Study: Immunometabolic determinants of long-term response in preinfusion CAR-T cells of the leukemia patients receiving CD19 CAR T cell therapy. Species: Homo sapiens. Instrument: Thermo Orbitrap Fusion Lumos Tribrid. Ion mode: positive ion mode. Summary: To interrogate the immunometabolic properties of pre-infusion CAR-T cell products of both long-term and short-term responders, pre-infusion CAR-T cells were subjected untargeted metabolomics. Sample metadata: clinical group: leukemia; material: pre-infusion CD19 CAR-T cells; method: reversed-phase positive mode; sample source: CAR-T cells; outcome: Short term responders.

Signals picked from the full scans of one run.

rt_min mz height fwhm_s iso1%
7.90 311.185 1.0e6 3 18
7.90 116.053 8.3e5 7 -
7.90 237.185 7.9e5 3 19
7.90 327.008 7.6e5 5 14
7.90 255.195 5.9e5 3 15
7.90 333.167 3.8e5 3 -
7.90 701.560 2.5e5 25 -
7.90 502.294 2.4e5 3 28
7.90 331.002 2.3e5 5 -
7.90 237.112 1.9e5 2 -
7.90 776.579 1.6e5 5 -
7.91 362.218 6.9e5 6 -
7.91 181.159 2.4e5 65 -
7.91 269.211 1.7e5 6 -
7.93 258.279 7.9e5 3 15
7.93 178.285 4.2e5 3 -
7.94 256.300 1.0e6 3 18
7.94 453.189 2.4e5 4 -
7.96 118.086 1.5e6 10 -
7.96 122.096 1.5e6 24 -
7.96 612.628 1.0e6 34 -
7.96 783.571 3.1e5 18 -
7.96 628.539 2.6e5 27 -
7.96 801.685 1.7e5 9 -
7.96 427.118 1.7e5 2 -
7.97 113.964 1.3e6 23 -
7.97 158.961 1.1e6 2 -
7.97 139.988 6.2e5 4 -
7.97 186.956 4.4e5 2 -
7.99 146.980 2.5e5 36 -
7.99 267.178 1.8e5 28 -
8.01 123.055 9.6e5 9 -
8.02 116.053 9.2e5 5 -
8.02 111.020 6.7e5 13 -
8.02 139.988 6.0e5 3 -
8.02 285.188 3.1e5 20 -
8.02 283.190 2.5e5 3 -
8.04 179.093 1.1e6 4 -
8.04 113.071 1.1e6 2 -
8.04 197.103 8.1e5 4 -
8.04 138.066 2.8e5 5 -
8.06 122.096 1.5e6 23 -
8.06 782.567 6.5e5 24 -
8.06 297.243 6.3e5 4 22
8.06 790.559 5.4e5 6 48
8.06 627.535 5.1e5 4 -
8.06 337.235 4.7e5 3 -
8.06 378.212 4.6e5 2 -
8.06 810.600 4.6e5 8 -
8.06 614.643 4.2e5 9 -
8.06 404.220 3.9e5 3 -
8.06 325.181 3.7e5 13 -
8.06 279.232 3.1e5 4 -
8.06 123.080 3.0e5 4 -
8.06 799.643 3.0e5 3 -
8.06 605.551 3.0e5 33 -
8.06 828.733 3.0e5 6 -
8.06 425.149 2.9e5 3 -
8.06 802.662 2.7e5 3 -
8.06 781.557 2.6e5 8 -
8.06 611.625 2.4e5 43 -
8.06 522.356 2.1e5 32 -
8.06 281.138 1.5e6 3 19
8.06 331.131 1.0e6 3 -
8.06 397.201 4.8e5 3 37
8.06 118.065 4.8e5 5 -
8.06 178.283 3.8e5 2 -
8.06 826.596 3.1e5 27 -
8.06 816.577 2.2e5 3 -
8.07 111.092 1.6e6 4 -
8.07 488.301 1.5e6 3 28
8.07 503.312 1.1e6 4 31
8.07 135.080 9.8e5 3 -
8.07 517.291 8.2e5 3 34
8.07 113.071 7.4e5 2 -
8.07 139.988 7.2e5 4 -
8.07 458.254 6.6e5 3 26
8.07 446.254 6.1e5 3 22
8.07 501.296 6.1e5 3 24
8.07 113.107 5.4e5 14 -
8.07 846.442 5.1e5 2 49
8.07 295.118 4.2e5 3 -
8.07 502.280 3.9e5 2 -
8.07 540.307 3.7e5 3 -
8.07 499.281 3.3e5 3 -
8.07 107.085 2.7e5 4 -
8.07 851.398 2.7e5 2 61
8.07 413.196 2.4e5 3 -
8.07 823.379 2.4e5 3 -
8.07 474.286 2.3e5 3 -
8.07 483.249 2.1e5 3 -
8.07 545.286 1.9e5 4 -
8.07 542.323 1.7e5 3 -
8.09 141.959 1.2e6 6 -
8.09 182.985 1.1e6 9 -
8.09 330.337 4.1e5 3 -
8.09 138.995 2.2e5 10 -
8.09 159.969 1.8e5 17 -
8.10 178.286 4.4e5 6 -
8.10 110.020 4.2e5 19 -
8.11 163.098 7.1e5 12 -
8.12 111.020 7.9e5 5 -
8.12 286.256 4.4e5 6 23
8.12 803.599 3.9e5 3 -
8.12 776.579 3.8e5 7 -
8.12 137.987 3.6e5 16 -
8.12 138.102 3.3e5 8 -
8.12 834.600 3.1e5 8 -
8.12 811.604 2.5e5 25 -
8.12 806.568 2.4e5 8 -
8.12 166.097 1.7e5 6 -
8.13 128.118 1.0e6 14 8
8.13 116.053 8.9e5 7 -
8.13 113.107 8.2e5 3 -
8.13 153.113 7.8e5 13 -
8.13 110.071 7.0e5 10 -
8.13 112.087 6.8e5 14 -
8.13 339.345 5.9e5 24 10
8.13 186.956 5.6e5 9 -
8.13 155.129 5.2e5 7 -
8.13 151.098 4.9e5 14 -
8.13 169.977 4.9e5 18 -
8.13 128.082 4.7e5 12 -
8.13 115.086 3.9e5 11 -
8.13 128.951 3.7e5 20 -
8.13 130.134 3.6e5 6 -
8.13 130.097 3.2e5 10 -
8.13 152.118 2.9e5 9 -
8.13 140.118 2.7e5 6 -
8.13 150.103 2.7e5 11 -
8.13 109.076 2.3e5 14 -
8.13 142.097 2.3e5 14 -
8.13 154.134 2.1e5 6 -
8.13 167.129 2.1e5 11 -
8.13 199.988 2.0e5 10 -
8.13 103.087 2.0e5 6 -
8.13 235.133 2.0e5 3 -
8.13 295.191 2.0e5 3 -
8.13 250.119 1.6e5 3 -
8.14 123.055 9.5e5 11 -
8.14 131.118 8.7e5 13 9
8.14 202.108 2.8e5 8 -
8.14 137.082 2.2e5 12 -
8.14 131.081 2.1e5 8 -
8.14 122.964 2.1e5 3 -
8.14 161.082 1.7e5 13 -
8.15 172.956 3.1e5 3 -
8.16 154.990 9.1e5 27 -
8.17 111.092 1.4e6 3 -
8.17 139.988 7.4e5 5 -
8.19 127.087 4.6e5 9 -
8.19 178.286 3.4e5 2 -
8.19 378.212 2.3e5 3 -
8.20 111.092 1.6e6 4 -
8.20 131.118 9.1e5 3 -
8.20 355.070 5.1e5 6 32
8.20 138.102 2.7e5 8 -
8.20 123.080 2.4e5 9 -
8.23 139.988 7.4e5 4 -
8.24 124.052 1.1e6 6 -
8.26 402.358 1.1e6 3 -
8.26 611.157 9.8e5 3 25
8.26 628.184 9.4e5 3 26
8.26 141.959 6.7e5 30 -
8.26 178.283 5.0e5 5 -
8.26 227.201 5.0e5 3 -
8.27 633.140 2.7e5 3 -
8.28 251.128 3.8e5 4 -
8.28 123.055 1.0e6 5 -
8.28 131.118 7.9e5 4 -
8.29 432.238 7.8e5 3 27
8.29 460.270 7.0e5 4 -
8.30 612.628 9.3e5 44 -
8.30 800.647 9.1e5 50 -
8.30 139.988 8.5e5 4 -
8.30 119.085 8.2e5 6 -
8.30 400.342 7.3e5 3 28
8.30 703.575 5.2e5 48 49
8.30 453.168 5.1e5 6 26
8.30 627.535 4.7e5 47 -
8.30 776.580 4.5e5 3 51
8.30 774.563 3.2e5 3 -
8.30 123.080 2.8e5 5 -
8.30 281.138 2.7e5 5 -
8.30 473.265 2.5e5 5 -
8.30 335.220 2.4e5 8 -
8.30 135.080 2.4e5 6 -
8.31 113.964 1.2e6 5 -
8.31 295.227 5.8e5 4 22
8.31 178.286 5.6e5 3 -
8.31 337.105 3.2e5 2 -
8.31 288.253 2.8e5 3 -
8.31 149.060 2.7e5 3 -
8.31 195.102 1.8e5 6 -
8.32 125.090 6.1e5 3 -
8.32 378.212 4.8e5 4 -
8.35 116.053 1.3e6 13 -
8.35 131.118 6.5e5 3 -
8.36 118.086 1.4e6 7 -
8.36 124.052 1.1e6 10 -
8.36 123.055 9.8e5 7 -
8.36 426.358 4.3e5 4 -
8.38 392.255 1.0e6 3 27
8.38 123.080 3.0e5 7 -
8.38 603.535 2.4e5 5 -
8.38 308.197 1.9e5 2 -
8.38 355.266 1.8e5 6 -
8.38 300.254 1.6e5 5 -
8.41 342.337 3.8e5 3 -
8.42 326.378 2.6e5 2 -
8.42 115.964 2.4e5 47 -
8.42 367.246 2.0e5 11 -
8.42 354.285 1.7e5 3 -
8.43 111.092 1.4e6 2 -
8.43 126.103 1.4e6 3 -
8.43 110.071 7.4e5 2 -
8.43 112.087 5.3e5 3 -
8.43 151.098 4.4e5 2 -
8.43 130.097 2.4e5 3 -
8.44 113.964 1.3e6 6 -
8.44 140.082 8.9e5 2 -
8.46 358.368 2.5e5 3 -
8.47 453.168 2.9e5 3 -
8.47 432.238 1.7e5 2 -
8.47 460.270 1.6e5 3 -
8.48 368.352 1.4e6 3 26
8.48 200.201 7.1e5 3 -
8.48 295.227 4.4e5 4 18
8.48 123.080 3.3e5 10 -
8.48 774.564 2.6e5 3 -
8.48 284.241 2.3e5 6 -
8.49 122.096 1.4e6 6 -
8.49 139.988 1.2e6 11 -
8.49 124.052 1.0e6 10 -
8.49 111.020 1.0e6 25 -
8.49 111.092 1.0e6 4 -
8.49 165.983 7.5e5 12 -
8.49 223.988 4.5e5 18 -
8.49 223.064 3.9e5 5 -
8.49 195.993 3.7e5 7 -
8.49 154.967 1.8e5 12 -
8.49 126.972 1.7e5 9 -
8.50 178.284 5.3e5 2 -
8.50 141.983 4.5e5 72 -
8.51 525.375 6.4e5 15 18
8.51 293.175 2.7e5 3 -
8.53 139.988 1.2e6 3 6
8.53 123.055 8.2e5 2 8
8.53 526.293 4.1e5 3 33
8.54 113.964 1.1e6 5 -
8.54 125.090 8.2e5 7 -
8.57 111.020 1.1e6 11 -
8.57 113.071 9.9e5 6 -
8.57 123.055 8.5e5 3 -
8.57 369.183 5.5e5 3 26
8.57 137.082 1.9e5 9 -
8.58 325.201 4.4e5 3 -
8.59 502.293 8.9e5 3 32
8.59 430.389 8.1e5 3 26
8.59 776.580 3.1e5 5 51
8.59 774.564 2.8e5 4 -
8.59 360.362 2.5e5 3 -
8.59 546.354 1.9e5 11 -
8.59 361.274 1.7e5 3 -
8.59 335.220 1.6e5 3 -
8.59 636.424 1.6e5 10 -
8.60 140.082 1.5e6 6 5
8.60 179.093 4.4e5 7 -
8.60 121.063 1.7e5 6 -
8.61 110.071 8.4e5 7 -
8.62 605.551 3.8e5 42 -
8.62 226.952 3.0e5 3 -
8.63 428.374 5.8e5 3 28
8.63 184.073 3.2e5 25 -
8.63 353.251 2.9e5 15 33
8.63 367.246 2.2e5 3 -
8.63 355.230 2.1e5 15 -
8.63 327.253 2.0e5 4 -
8.63 312.199 1.7e5 4 -
8.63 266.230 1.7e5 12 -
8.64 122.096 1.6e6 11 -
8.64 118.086 1.4e6 22 6
8.64 153.113 7.0e5 17 -
8.64 113.107 5.9e5 21 -
8.64 178.286 4.7e5 4 -
8.64 123.080 3.8e5 9 -
8.65 126.103 1.6e6 8 6
8.65 111.092 1.5e6 10 8
8.65 139.988 1.2e6 6 -
8.65 327.078 3.2e5 3 -
8.65 167.129 2.4e5 3 -
8.65 140.118 2.0e5 7 -
8.65 243.202 1.9e5 7 -
8.65 152.118 1.9e5 15 -
8.65 156.991 1.6e5 45 -
8.66 312.363 1.7e5 3 -
8.68 123.055 8.1e5 5 -
8.69 124.052 1.0e6 3 -
8.69 178.286 5.2e5 7 -
8.70 126.102 1.2e6 8 -
8.71 279.232 5.1e5 4 -
8.71 528.309 3.6e5 3 28
8.72 123.055 8.3e5 4 -
8.72 297.243 7.3e5 3 16
8.72 544.340 3.0e5 4 38
8.73 311.222 2.9e5 3 -
8.73 321.243 2.5e5 4 -
8.74 139.988 9.2e5 3 -
8.74 112.018 5.0e5 63 -
8.76 200.201 3.7e5 4 -
8.77 399.193 3.1e5 3 -
8.77 123.080 2.9e5 4 -
8.77 282.279 2.0e5 5 -
8.78 123.055 7.6e5 5 -
8.79 113.071 1.3e6 3 -
8.79 122.071 7.1e5 5 -
8.79 163.098 7.0e5 3 -
8.79 179.093 6.9e5 2 -
8.79 202.108 3.5e5 4 -
8.79 161.082 3.1e5 3 -
8.79 197.103 2.8e5 3 -
8.79 137.082 2.2e5 3 -
8.79 167.093 2.0e5 2 -
8.79 166.097 2.0e5 4 -
8.79 149.082 1.8e5 17 -
8.79 202.088 1.6e5 20 -
8.80 111.092 1.2e6 2 8
8.80 128.118 8.9e5 8 -
8.80 110.071 8.4e5 2 -
8.80 155.129 4.5e5 18 -
8.80 267.172 4.0e5 5 -
8.80 138.102 3.1e5 18 -
8.80 136.087 2.9e5 5 -
8.80 142.097 2.2e5 18 -
8.80 554.288 2.0e5 3 -
8.83 139.988 1.4e6 4 -
8.83 235.169 6.6e5 3 28
8.83 525.180 2.5e5 2 -
8.83 140.996 1.8e5 12 -
8.84 122.096 1.5e6 7 -
8.84 813.684 1.4e6 22 -
8.84 204.138 1.2e6 3 11
8.84 178.284 7.5e5 4 -
8.84 785.654 5.6e5 22 -
8.84 759.638 3.7e5 22 -
8.84 701.560 3.6e5 22 -
8.84 123.080 3.3e5 8 -
8.84 800.711 3.3e5 22 -
8.84 429.089 2.7e5 7 39
8.84 727.632 2.2e5 34 -
8.84 367.246 1.8e5 3 -
8.84 732.611 7.8e5 58 32
8.84 787.668 4.4e5 22 -
8.86 124.052 8.3e5 3 -
8.86 493.335 2.1e5 28 -
8.86 270.196 2.0e5 13 -
8.86 747.573 2.0e5 14 -
8.86 241.217 1.7e5 13 -
8.87 530.288 4.8e5 3 31
8.87 827.730 2.0e5 8 -
8.87 748.528 1.7e5 20 -
8.88 814.688 6.7e5 22 -
8.88 816.703 6.6e5 35 -
8.88 112.087 5.3e5 9 -
8.88 223.188 1.9e5 25 -
8.88 221.117 1.7e5 3 -
8.88 606.554 1.6e5 8 -
8.89 122.096 1.6e6 6 -
8.89 178.286 5.9e5 3 -
8.89 720.554 3.0e5 23 -
8.89 241.187 2.3e5 26 -
8.91 520.340 2.1e5 4 -
8.91 786.656 2.0e5 27 -
8.91 244.198 1.9e5 30 -
8.92 126.102 9.8e5 4 -
8.92 785.588 9.6e5 22 -
8.92 139.988 8.7e5 4 -
8.92 707.542 7.3e5 28 -
8.92 123.055 7.1e5 5 -
8.92 811.669 6.0e5 47 54
8.92 702.563 1.7e5 31 -
8.92 689.560 1.6e5 26 -
8.93 298.274 2.3e5 6 -
8.93 705.589 1.8e5 54 -
8.93 394.329 1.8e5 3 -
8.94 111.020 8.8e5 8 -
8.94 163.075 3.0e5 6 -
8.95 111.092 7.7e5 2 -
8.95 259.209 2.6e5 29 -
8.95 214.217 2.5e5 3 -
8.95 123.080 2.5e5 7 -
8.96 113.071 1.4e6 2 -
8.96 178.284 7.5e5 2 -
8.96 429.089 3.8e5 3 40
8.96 664.462 1.8e5 3 -
8.96 248.059 1.6e5 12 -
8.98 118.086 1.2e6 4 -
8.98 123.080 4.1e5 3 -
8.98 556.304 2.0e5 3 -
8.98 766.538 1.8e5 23 -
